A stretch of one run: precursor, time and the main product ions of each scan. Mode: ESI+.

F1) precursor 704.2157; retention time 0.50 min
Ion m/z: 127.0393 145.0503 163.0598 185.0426 203.0523 272.0651 281.0710 325.1130 362.0983 365.1063 366.1086
height: 6 16 14 5 8 5 8 5 6 100 11

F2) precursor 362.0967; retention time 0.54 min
Ion m/z: 85.0297 86.0334 97.0280 99.0462 109.0280 115.0352 127.0387 128.0400 145.0482 161.0290 163.0618 185.0421 191.0407 200.0461 201.0083 203.0515 219.0177 261.0275
height: 20 7 8 7 9 5 56 6 31 7 7 23 7 9 6 100 9 8

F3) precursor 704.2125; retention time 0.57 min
Ion m/z: 127.0406 145.0495 163.0597 185.0421 203.0522 272.0671 281.0692 362.0982 365.1053 366.1092
height: 4 13 12 4 8 7 14 9 100 14

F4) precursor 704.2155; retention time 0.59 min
Ion m/z: 127.0393 145.0490 163.0602 185.0410 203.0523 272.0640 281.0704 362.0953 365.1057 366.1098
height: 6 11 14 6 9 4 11 7 100 10

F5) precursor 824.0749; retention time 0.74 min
Ion m/z: 145.0492 163.0609 203.0524 204.0562 365.1002 644.0121 645.0110
height: 4 3 100 7 4 50 11

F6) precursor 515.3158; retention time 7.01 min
Ion m/z: 86.0967 104.1074 146.9817 184.0739 313.2733 314.2761 459.2480 460.2527 478.3288 485.7754 515.3130
height: 4 36 16 4 23 4 100 16 7 3 5

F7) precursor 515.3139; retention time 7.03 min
Ion m/z: 86.0969 104.1074 146.9815 184.0730 313.2742 314.2807 459.2486 460.2514 478.3291 479.3325 515.3125
height: 5 38 19 4 23 5 100 16 8 3 4

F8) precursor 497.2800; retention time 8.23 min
Ion m/z: 184.0713 441.2174 442.2225 497.2797
height: 11 21 7 100

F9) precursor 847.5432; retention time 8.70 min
Ion m/z: 365.1007 847.5378
height: 5 100

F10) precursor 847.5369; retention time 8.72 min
Ion m/z: 184.0708 365.1054 847.5400
height: 3 5 100

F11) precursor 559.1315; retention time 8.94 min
Ion m/z: 223.0627 224.0611 225.0438 283.0477 285.0189 299.0630 301.0580 355.0700 357.0660 359.0623 365.0999 559.1317
height: 9 4 6 4 4 4 9 6 17 4 4 100

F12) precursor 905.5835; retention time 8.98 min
Ion m/z: 117.0919 303.1822 365.1007 905.5828
height: 2 2 2 100

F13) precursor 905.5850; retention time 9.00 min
Ion m/z: 365.1032 905.5822
height: 4 100

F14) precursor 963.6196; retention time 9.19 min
Ion m/z: 117.0924 187.0974 365.0992 959.6729 963.6232
height: 2 2 2 2 100

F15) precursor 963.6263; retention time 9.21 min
Ion m/z: 175.1310 187.0999 303.1745 304.1862 365.1076 963.6232
height: 1 2 1 1 2 100

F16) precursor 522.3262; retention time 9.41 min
Ion m/z: 169.0853 184.0722 187.0979 365.1051 459.2548 522.3271
height: 3 5 5 4 4 100

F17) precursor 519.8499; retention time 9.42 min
Ion m/z: 187.0950 303.1825 459.2638 517.2975
height: 87 93 100 88

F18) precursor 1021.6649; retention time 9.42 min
Ion m/z: 117.0904 187.0972 365.1086 1017.7045 1018.7332 1021.6647
height: 2 2 2 3 1 100

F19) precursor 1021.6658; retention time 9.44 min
Ion m/z: 187.0946 365.1079 1017.7105 1018.7145 1021.6665
height: 2 3 2 1 100

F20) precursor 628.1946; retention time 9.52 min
Ion m/z: 167.0551 223.0633 224.0657 225.0434 266.9990 281.0539 285.0099 297.0813 299.0620 300.0632 341.0174 355.0695 356.0705 357.0706 359.0289 371.1040 373.0853 429.0834
height: 13 68 13 23 18 15 38 11 54 16 11 100 43 18 27 20 10 11

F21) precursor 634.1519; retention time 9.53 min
Ion m/z: 223.0591 356.0739 357.0609 358.0733 365.1064 634.1524
height: 6 11 13 8 15 100

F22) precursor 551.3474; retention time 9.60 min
Ion m/z: 245.1309 365.1003 517.2946 551.3477
height: 4 5 4 100

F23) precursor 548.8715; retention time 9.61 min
Ion m/z: 187.0943 303.1779 365.1091 459.2607
height: 79 100 81 91

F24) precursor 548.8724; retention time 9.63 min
Ion m/z: 187.0950 221.1268 245.1375 279.1620 303.1795 308.1905 361.2234 365.1048 366.2333 401.2096 459.2540 517.2974 546.4854
height: 100 49 36 32 31 31 34 34 40 31 48 72 33

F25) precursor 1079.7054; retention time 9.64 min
Ion m/z: 169.0855 187.0983 365.1094 1075.7421 1076.7675 1079.7083
height: 2 2 1 2 2 100

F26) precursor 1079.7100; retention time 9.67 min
Ion m/z: 365.1063 773.6595 1075.7550 1077.7646 1079.7048
height: 4 4 4 2 100

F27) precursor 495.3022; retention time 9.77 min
Ion m/z: 495.3011
height: 100

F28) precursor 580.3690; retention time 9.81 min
Ion m/z: 203.0528 250.1454 303.1829 308.1888 459.2546 551.3523 580.3681
height: 5 3 3 3 3 3 100

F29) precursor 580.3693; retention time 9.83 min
Ion m/z: 187.0994 192.1030 221.1300 250.1394 279.1665 401.2185 459.2528 517.2980 575.3378 580.3689
height: 2 1 2 1 1 2 2 2 3 100

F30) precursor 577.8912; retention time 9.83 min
Ion m/z: 111.0466 169.0889 187.0870 192.1037 221.1295 245.1372 250.1512 303.1816 343.1740 459.2592 517.3013 575.3491
height: 47 97 83 62 89 66 58 57 58 82 97 100

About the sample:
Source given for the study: food metagenome
Mass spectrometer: maXis
Preparation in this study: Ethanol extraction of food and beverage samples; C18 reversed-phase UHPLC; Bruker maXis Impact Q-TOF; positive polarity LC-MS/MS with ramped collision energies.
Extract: ethanol
Method: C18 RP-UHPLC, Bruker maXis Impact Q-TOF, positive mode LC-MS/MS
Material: food and beverage
Title: Global Foodomics dataset 3500
